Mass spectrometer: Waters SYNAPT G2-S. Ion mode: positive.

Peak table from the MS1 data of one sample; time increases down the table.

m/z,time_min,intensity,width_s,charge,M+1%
810.588,12.43,7.6e2,7,-,-
553.408,12.43,6.5e2,9,-,-
575.394,12.43,6.4e2,6,-,-
227.198,12.48,3.2e3,11,1,16
839.323,12.48,1.0e3,27,1,39
482.381,12.48,9.8e2,7,1,42
722.533,12.48,9.5e2,11,1,37
487.336,12.48,9.2e2,5,-,-
503.312,12.48,9.0e2,8,-,-
678.502,12.50,1.4e3,7,-,-
443.308,12.50,1.0e3,7,-,-
465.355,12.50,9.1e2,6,-,-
399.277,12.50,5.5e2,9,-,-
427.289,12.50,5.2e2,11,-,-
459.285,12.50,4.6e2,14,-,-
595.395,12.52,4.7e2,4,-,-
634.473,12.53,1.6e3,4,1,31
590.444,12.55,1.7e3,7,1,31
228.230,12.55,1.6e3,8,-,-
269.248,12.55,4.5e2,16,-,-
327.253,12.56,1.5e3,7,1,29
343.227,12.56,7.5e2,6,-,-
283.224,12.57,3.0e3,5,1,13
546.415,12.57,1.7e3,6,1,37
191.139,12.57,1.1e3,8,-,-
270.279,12.59,2.2e3,5,1,14
117.063,12.59,1.6e3,6,-,-
502.387,12.59,1.3e3,6,-,-
368.429,12.61,4.0e3,7,1,25
441.329,12.61,8.5e2,12,1,33
419.285,12.61,6.3e2,6,-,-
458.358,12.61,6.1e2,6,-,-
391.230,12.61,6.1e2,9,-,-
273.220,12.61,6.0e2,16,-,-
485.361,12.61,5.2e2,7,-,-
435.259,12.61,4.7e2,6,-,-
313.215,12.62,1.8e3,8,1,18
375.255,12.62,1.4e3,5,-,-
315.177,12.62,7.6e2,5,-,-
668.643,12.62,7.2e2,29,-,-
255.209,12.62,6.9e2,8,-,-
291.231,12.62,6.5e2,9,-,-
463.314,12.62,5.4e2,9,-,-
551.360,12.62,5.3e2,8,-,-
265.252,12.62,5.2e2,8,-,-
331.227,12.64,2.0e3,7,1,23
702.523,12.64,4.8e2,7,-,-
347.202,12.64,4.8e2,8,-,-
414.439,12.65,7.0e2,5,-,-
369.357,12.65,5.0e2,14,-,-
329.191,12.65,4.9e2,10,-,-
479.286,12.65,4.6e2,8,-,-
425.223,12.67,1.5e3,6,-,-
441.198,12.67,1.1e3,9,-,-
708.589,12.67,9.8e2,21,-,-
550.447,12.67,6.6e2,18,-,-
179.125,12.67,5.5e2,7,-,-
638.630,12.72,1.1e3,17,1,55
309.205,12.78,6.5e3,7,-,-
279.231,12.78,4.9e2,13,-,-
165.986,12.82,5.5e2,32,-,-
928.738,12.82,5.0e2,26,1,52
155.124,12.84,2.8e3,115,1,14
99.505,12.84,8.2e2,50,-,-
863.421,12.84,7.8e2,11,-,-
365.141,12.84,4.8e2,100,-,-
98.955,12.88,5.6e3,74,-,-
638.632,12.88,6.4e2,17,-,-
165.072,12.88,5.3e2,64,-,-
140.076,12.88,5.2e2,22,-,-
297.241,12.93,3.6e3,11,1,20
113.957,12.93,1.5e3,72,-,-
357.245,12.93,1.1e3,11,-,-
139.982,12.97,3.7e3,81,1,10
251.045,12.97,3.1e3,6,-,-
124.958,12.97,1.2e3,60,-,-
228.230,12.97,1.1e3,9,-,-
167.088,12.97,6.1e2,90,-,-
152.097,12.97,5.9e2,33,-,-
526.413,12.97,5.3e2,26,-,-
606.988,12.97,4.7e2,25,-,-
191.125,13.00,7.9e2,99,-,-
823.353,13.00,7.0e2,19,-,-
102.948,13.00,4.9e2,69,-,-
355.287,13.03,6.6e2,21,-,-
78.992,13.03,5.1e2,22,-,-
419.290,13.03,5.0e2,8,-,-
236.166,13.03,4.9e2,67,-,-
243.135,13.03,4.5e2,36,-,-
81.038,13.03,4.5e2,110,-,-
100.950,13.07,2.0e3,83,-,-
468.401,13.07,1.8e3,11,-,-
141.977,13.07,1.6e3,70,-,-
141.953,13.07,9.6e2,81,-,-
663.478,13.07,8.3e2,58,-,-
606.487,13.07,6.2e2,29,-,-
91.498,13.07,5.4e2,19,-,-
170.091,13.07,5.3e2,78,-,-
363.315,13.10,3.5e3,7,-,-
341.269,13.10,2.7e3,9,1,21
407.343,13.10,2.5e3,7,-,-
385.298,13.10,1.8e3,7,-,-
144.976,13.10,8.4e2,68,-,-
195.119,13.10,7.8e2,13,-,-
182.957,13.10,7.1e2,11,-,-
401.272,13.10,7.0e2,11,-,-
125.101,13.10,7.0e2,33,-,-
664.533,13.10,5.9e2,55,-,-
284.295,13.10,4.6e2,60,-,-
111.085,13.15,4.3e3,118,-,-
96.954,13.15,1.0e3,74,-,-
126.954,13.15,6.1e2,38,-,-
135.086,13.15,5.6e2,30,-,-
297.218,13.15,5.5e2,111,-,-
205.142,13.15,5.2e2,27,-,-
689.562,13.15,4.8e2,11,-,-
188.089,13.19,1.0e3,11,-,-
137.981,13.19,7.2e2,39,-,-
122.958,13.22,1.1e3,58,-,-
884.711,13.22,7.2e2,13,-,-
99.962,13.22,6.1e2,75,-,-
285.093,13.22,4.8e2,54,-,-
747.583,13.22,4.6e2,47,-,-
269.099,13.25,1.2e5,9,1,16
241.066,13.25,3.5e3,9,-,-
441.307,13.25,1.7e3,81,-,-
213.033,13.25,1.1e3,11,-,-
184.029,13.25,9.0e2,7,-,-
103.949,13.25,8.1e2,104,-,-
225.035,13.25,6.9e2,7,-,-
176.100,13.25,6.6e2,11,-,-
840.323,13.25,4.9e2,42,-,-
115.957,13.29,7.4e2,62,-,-
146.975,13.29,6.2e2,21,-,-
85.069,13.29,5.0e2,85,-,-
656.553,13.29,4.6e2,13,-,-
140.988,13.29,4.5e2,53,-,-
166.093,13.34,6.3e2,87,-,-
884.696,13.34,5.3e2,9,-,-
68.042,13.34,4.5e2,110,-,-
138.097,13.38,2.3e3,103,-,-
705.532,13.38,8.7e2,27,-,-
218.137,13.38,7.9e2,45,-,-
664.561,13.38,6.8e2,23,-,-
90.500,13.38,6.4e2,49,-,-
730.597,13.38,6.3e2,15,1,50
179.088,13.38,5.6e2,79,-,-
187.093,13.38,5.1e2,89,-,-
137.101,13.38,4.9e2,115,-,-
664.482,13.38,4.7e2,49,-,-
311.258,13.41,5.6e3,13,1,21
327.232,13.41,1.4e3,15,-,-
355.286,13.41,1.4e3,13,-,-
113.064,13.41,6.3e2,55,-,-
689.559,13.41,5.2e2,59,-,-
932.807,13.41,5.0e2,32,-,-
203.125,13.41,4.8e2,34,-,-
125.065,13.41,4.5e2,105,-,-
917.435,13.44,2.1e3,10,-,-
901.461,13.44,1.9e3,8,-,-
194.136,13.44,1.5e3,101,-,-
371.261,13.44,6.9e2,15,-,-
166.129,13.44,6.3e2,43,-,-
128.112,13.44,6.0e2,67,-,-
220.152,13.44,5.6e2,43,-,-
113.101,13.44,5.3e2,15,-,-
125.084,13.44,4.5e2,60,-,-
140.113,13.48,1.0e3,83,-,-
114.096,13.48,9.4e2,76,-,-
164.113,13.48,9.0e2,72,-,-
214.105,13.48,5.7e2,46,-,-
183.108,13.48,5.1e2,29,-,-
87.997,13.48,4.6e2,27,-,-
705.541,13.51,5.6e2,67,-,-
947.782,13.51,5.0e2,56,-,-
593.364,13.51,4.9e2,27,-,-
458.286,13.51,4.6e2,40,-,-
256.263,13.57,1.6e3,9,-,-
419.383,13.57,5.7e2,13,-,-
150.082,13.57,5.1e2,53,-,-
120.049,13.60,8.1e2,55,-,-
229.117,13.60,7.1e2,38,-,-
169.140,13.60,7.0e2,73,-,-
200.089,13.60,6.4e2,53,-,-
154.129,13.60,5.8e2,21,-,-
691.518,13.60,5.7e2,40,-,-
219.130,13.60,4.8e2,19,-,-
162.071,13.60,4.6e2,19,-,-
175.093,13.63,2.2e3,84,-,-
840.678,13.63,1.8e3,19,1,49
174.085,13.63,1.3e3,67,-,-
179.125,13.63,1.3e3,91,-,-
139.092,13.63,1.2e3,63,-,-
133.057,13.63,1.0e3,75,-,-
189.109,13.63,9.8e2,55,-,-
193.141,13.63,7.0e2,47,-,-
111.068,13.63,5.9e2,13,-,-
105.947,13.63,5.2e2,65,-,-
108.049,13.63,4.9e2,103,-,-
126.096,13.66,2.3e3,110,-,-
